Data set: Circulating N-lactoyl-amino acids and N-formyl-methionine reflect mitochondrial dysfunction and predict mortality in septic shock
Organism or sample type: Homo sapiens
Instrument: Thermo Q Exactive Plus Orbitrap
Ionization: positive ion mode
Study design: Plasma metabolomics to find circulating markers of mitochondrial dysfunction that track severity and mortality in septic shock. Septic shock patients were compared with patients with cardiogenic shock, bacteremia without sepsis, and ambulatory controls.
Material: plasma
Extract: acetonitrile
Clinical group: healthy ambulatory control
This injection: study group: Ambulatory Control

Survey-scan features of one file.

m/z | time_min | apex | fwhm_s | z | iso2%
158.913 | 6.57 | 1.0e5 | 6 | - | -
214.032 | 6.57 | 9.4e4 | 6 | - | -
231.098 | 6.57 | 9.0e4 | 6 | - | -
300.844 | 6.57 | 7.1e4 | 6 | - | -
89.035 | 6.57 | 7.0e4 | 7 | - | -
546.751 | 6.57 | 6.8e4 | 5 | - | -
363.224 | 6.57 | 6.3e4 | 9 | - | -
576.948 | 6.57 | 5.5e4 | 5 | - | -
568.733 | 6.57 | 5.0e4 | 5 | - | -
172.097 | 6.57 | 4.6e4 | 12 | - | -
194.103 | 6.57 | 4.6e4 | 11 | - | -
175.108 | 6.57 | 4.0e4 | 9 | - | -
195.088 | 6.57 | 3.9e4 | 15 | - | -
78.046 | 6.57 | 3.5e4 | 16 | - | -
310.132 | 6.57 | 3.4e4 | 5 | - | -
266.106 | 6.57 | 3.4e4 | 9 | - | -
217.107 | 6.57 | 3.3e4 | 15 | - | -
286.866 | 6.57 | 3.3e4 | 6 | - | -
75.055 | 6.59 | 3.6e5 | 16 | - | -
306.852 | 6.59 | 3.6e5 | 7 | - | -
143.118 | 6.59 | 3.0e5 | 10 | - | -
180.895 | 6.59 | 1.3e5 | 7 | - | -
146.081 | 6.59 | 4.8e4 | 14 | - | -
205.086 | 6.59 | 4.6e4 | 16 | - | -
286.140 | 6.59 | 4.6e4 | 5 | - | -
100.039 | 6.59 | 4.4e4 | 15 | - | -
122.081 | 6.61 | 8.0e5 | 15 | 1 | -
270.885 | 6.61 | 1.7e5 | 7 | - | -
100.112 | 6.61 | 1.7e5 | 18 | - | -
180.087 | 6.61 | 1.2e5 | 9 | - | -
310.877 | 6.61 | 1.0e5 | 4 | - | -
352.888 | 6.61 | 7.8e4 | 7 | - | -
328.927 | 6.61 | 6.7e4 | 7 | - | -
322.826 | 6.61 | 5.1e4 | 6 | - | -
220.887 | 6.61 | 4.9e4 | 6 | - | -
522.944 | 6.61 | 4.1e4 | 7 | - | -
241.130 | 6.63 | 1.6e5 | 4 | - | -
112.051 | 6.63 | 4.7e4 | 16 | - | -
124.087 | 6.65 | 3.1e5 | 22 | - | -
317.056 | 6.65 | 3.0e5 | 21 | 1 | -
88.038 | 6.65 | 2.1e5 | 11 | - | -
157.061 | 6.65 | 1.7e5 | 23 | - | -
143.082 | 6.67 | 8.0e5 | 5 | - | -
75.947 | 6.67 | 5.9e5 | 3 | - | -
101.071 | 6.67 | 3.4e5 | 14 | - | -
73.398 | 6.67 | 2.4e5 | 6 | - | -
134.045 | 6.67 | 2.3e5 | 30 | - | -
127.050 | 6.67 | 1.6e5 | 4 | - | -
158.092 | 6.67 | 1.6e5 | 10 | - | -
86.060 | 6.69 | 9.7e5 | 5 | - | -
645.118 | 6.69 | 8.6e5 | 15 | 1 | -
290.382 | 6.69 | 7.6e5 | 6 | - | -
295.853 | 6.69 | 6.9e5 | 6 | - | -
101.047 | 6.69 | 3.1e5 | 7 | - | -
77.800 | 6.69 | 2.9e5 | 5 | - | -
73.452 | 6.71 | 8.8e5 | 3 | - | -
627.129 | 6.71 | 6.5e5 | 6 | - | -
146.044 | 6.71 | 4.9e5 | 7 | - | -
73.524 | 6.71 | 2.2e5 | 8 | - | -
203.103 | 6.71 | 2.1e5 | 8 | - | -
70.065 | 6.71 | 1.9e5 | 7 | - | -
236.090 | 6.71 | 1.5e5 | 12 | - | -
126.091 | 6.71 | 1.1e5 | 13 | - | -
331.547 | 6.73 | 1.0e6 | 6 | - | -
175.031 | 6.73 | 9.7e5 | 6 | - | -
665.075 | 6.73 | 9.0e5 | 6 | 1 | -
349.055 | 6.73 | 8.4e5 | 7 | - | -
661.584 | 6.73 | 8.4e5 | 5 | - | -
86.059 | 6.73 | 5.7e5 | 9 | - | -
826.102 | 6.73 | 5.0e5 | 5 | - | -
390.082 | 6.73 | 4.2e5 | 5 | - | -
293.436 | 6.73 | 4.2e5 | 7 | - | -
82.759 | 6.73 | 3.5e5 | 7 | - | -
310.071 | 6.73 | 3.2e5 | 3 | - | -
74.060 | 6.73 | 2.7e5 | 12 | - | -
125.986 | 6.73 | 1.9e5 | 8 | - | -
507.055 | 6.74 | 3.6e5 | 7 | - | -
429.012 | 6.74 | 3.4e5 | 8 | - | -
369.001 | 6.74 | 3.1e5 | 5 | - | -
676.047 | 6.74 | 2.9e5 | 7 | - | -
376.064 | 6.74 | 2.8e5 | 6 | - | -
293.186 | 6.74 | 2.5e5 | 8 | - | -
217.082 | 6.74 | 2.0e5 | 13 | - | -
85.076 | 6.74 | 1.1e5 | 13 | - | -
307.114 | 6.76 | 1.0e6 | 6 | - | -
315.055 | 6.76 | 5.3e5 | 13 | - | -
83.060 | 6.76 | 3.7e5 | 25 | - | -
75.947 | 6.76 | 2.7e5 | 8 | - | -
113.071 | 6.76 | 2.0e5 | 8 | - | -
203.139 | 6.76 | 1.6e5 | 14 | - | -
315.050 | 6.78 | 3.6e5 | 11 | - | -
683.065 | 6.78 | 2.9e5 | 21 | - | -
124.037 | 6.78 | 2.0e5 | 17 | - | -
419.177 | 6.78 | 1.5e5 | 7 | - | -
975.153 | 6.78 | 1.2e5 | 11 | - | -
120.011 | 6.78 | 1.1e5 | 28 | - | -
132.102 | 6.78 | 1.0e5 | 64 | - | -
315.105 | 6.80 | 5.0e5 | 14 | - | -
337.124 | 6.80 | 9.3e4 | 5 | - | -
192.050 | 6.80 | 7.1e4 | 79 | - | -
80.049 | 6.82 | 3.6e5 | 13 | - | -
314.896 | 6.82 | 2.4e5 | 5 | - | -
104.992 | 6.82 | 1.9e5 | 76 | - | -
276.119 | 6.82 | 1.6e5 | 12 | - | -
229.118 | 6.82 | 1.0e5 | 11 | - | -
407.214 | 6.82 | 1.0e5 | 6 | - | -
205.086 | 6.82 | 9.4e4 | 20 | - | -
677.052 | 6.82 | 6.5e4 | 14 | - | -
75.055 | 6.84 | 3.1e5 | 7 | - | -
162.113 | 6.84 | 2.5e5 | 37 | - | -
315.110 | 6.84 | 2.4e5 | 14 | - | -
315.269 | 6.84 | 2.1e5 | 9 | - | -
344.014 | 6.84 | 2.1e5 | 20 | - | -
93.065 | 6.84 | 1.8e5 | 64 | - | -
315.045 | 6.84 | 1.7e5 | 9 | - | -
318.152 | 6.84 | 1.6e5 | 12 | - | -
276.196 | 6.84 | 8.5e4 | 20 | - | -
997.137 | 6.84 | 7.6e4 | 15 | - | -
135.096 | 6.84 | 7.0e4 | 33 | - | -
87.046 | 6.84 | 5.2e4 | 55 | - | -
277.104 | 6.84 | 5.1e4 | 8 | - | -
349.017 | 6.86 | 8.2e5 | 22 | - | -
315.095 | 6.86 | 8.0e5 | 22 | - | -
249.108 | 6.86 | 6.9e5 | 23 | 1 | -
317.056 | 6.86 | 3.7e5 | 84 | - | -
393.057 | 6.86 | 3.2e5 | 17 | - | -
351.013 | 6.86 | 3.1e5 | 21 | - | -
329.201 | 6.86 | 2.8e5 | 5 | - | -
315.018 | 6.86 | 1.6e5 | 7 | - | -
256.300 | 6.86 | 1.1e5 | 182 | - | -
159.113 | 6.86 | 9.3e4 | 14 | - | -
192.106 | 6.86 | 9.2e4 | 32 | - | -
174.088 | 6.86 | 7.6e4 | 33 | - | -
409.104 | 6.86 | 7.0e4 | 5 | - | -
355.113 | 6.86 | 5.6e4 | 5 | - | -
310.132 | 6.86 | 5.3e4 | 22 | - | -
329.096 | 6.86 | 4.8e4 | 14 | - | -
146.118 | 6.86 | 3.5e4 | 27 | - | -
473.149 | 6.88 | 5.9e5 | 5 | - | -
451.167 | 6.88 | 5.0e5 | 5 | - | -
323.181 | 6.88 | 2.9e5 | 5 | - | -
629.153 | 6.88 | 1.8e5 | 17 | - | -
351.188 | 6.88 | 1.7e5 | 5 | - | -
127.050 | 6.88 | 1.2e5 | 20 | - | -
357.208 | 6.88 | 1.1e5 | 5 | - | -
132.085 | 6.88 | 8.8e4 | 9 | - | -
660.081 | 6.88 | 7.5e4 | 17 | - | -
104.107 | 6.88 | 7.2e4 | 45 | - | -
312.156 | 6.88 | 7.2e4 | 7 | - | -
263.088 | 6.88 | 6.5e4 | 7 | - | -
204.098 | 6.88 | 6.1e4 | 6 | - | -
145.061 | 6.88 | 5.8e4 | 20 | - | -
981.171 | 6.88 | 5.6e4 | 12 | - | -
523.072 | 6.88 | 4.8e4 | 14 | - | -
206.067 | 6.88 | 4.6e4 | 41 | - | -
153.159 | 6.88 | 3.2e4 | 23 | - | -
451.203 | 6.90 | 2.4e5 | 9 | 1 | -
88.076 | 6.92 | 4.7e5 | 13 | - | -
104.071 | 6.92 | 3.4e5 | 14 | - | -
342.189 | 6.92 | 3.0e5 | 6 | - | -
85.040 | 6.92 | 1.8e5 | 456 | - | -
90.055 | 6.92 | 1.2e5 | 74 | - | -
132.077 | 6.92 | 1.1e5 | 20 | - | -
109.060 | 6.92 | 1.0e5 | 33 | - | -
651.134 | 6.92 | 8.3e4 | 18 | - | -
387.151 | 6.92 | 7.8e4 | 8 | - | -
355.033 | 6.92 | 4.5e4 | 13 | - | -
226.107 | 6.92 | 3.3e4 | 17 | - | -
101.060 | 6.92 | 3.2e4 | 8 | - | -
129.102 | 6.94 | 1.1e5 | 13 | - | -
171.096 | 6.94 | 9.1e4 | 45 | - | -
698.029 | 6.94 | 6.5e4 | 15 | - | -
457.011 | 6.94 | 5.4e4 | 17 | - | -
223.045 | 6.94 | 5.0e4 | 21 | - | -
137.071 | 6.94 | 4.5e4 | 61 | - | -
188.176 | 6.94 | 4.3e4 | 25 | - | -
173.092 | 6.94 | 4.0e4 | 81 | - | -
153.066 | 6.94 | 4.0e4 | 23 | - | -
353.010 | 6.94 | 4.0e4 | 13 | - | -
85.028 | 6.94 | 3.4e4 | 8 | - | -
230.140 | 6.94 | 3.2e4 | 23 | - | -
114.066 | 6.96 | 2.8e5 | 65 | - | -
522.203 | 6.96 | 1.5e5 | 8 | - | -
527.158 | 6.96 | 9.8e4 | 6 | - | -
408.180 | 6.96 | 8.5e4 | 18 | - | -
390.982 | 6.96 | 8.4e4 | 22 | - | -
451.005 | 6.96 | 8.1e4 | 22 | - | -
279.159 | 6.96 | 5.4e4 | 18 | - | -
325.113 | 6.96 | 5.4e4 | 6 | - | -
682.063 | 6.96 | 4.1e4 | 19 | - | -
100.051 | 6.96 | 4.1e4 | 71 | - | -
195.121 | 6.96 | 3.5e4 | 72 | - | -
403.008 | 6.96 | 3.4e4 | 48 | - | -
124.087 | 6.98 | 2.2e5 | 85 | - | -
178.090 | 6.98 | 1.2e5 | 39 | - | -
689.082 | 6.98 | 1.0e5 | 14 | - | -
300.167 | 6.98 | 9.1e4 | 7 | - | -
315.262 | 6.98 | 4.9e4 | 8 | - | -
711.063 | 6.98 | 4.3e4 | 11 | - | -
727.029 | 6.98 | 3.7e4 | 18 | - | -
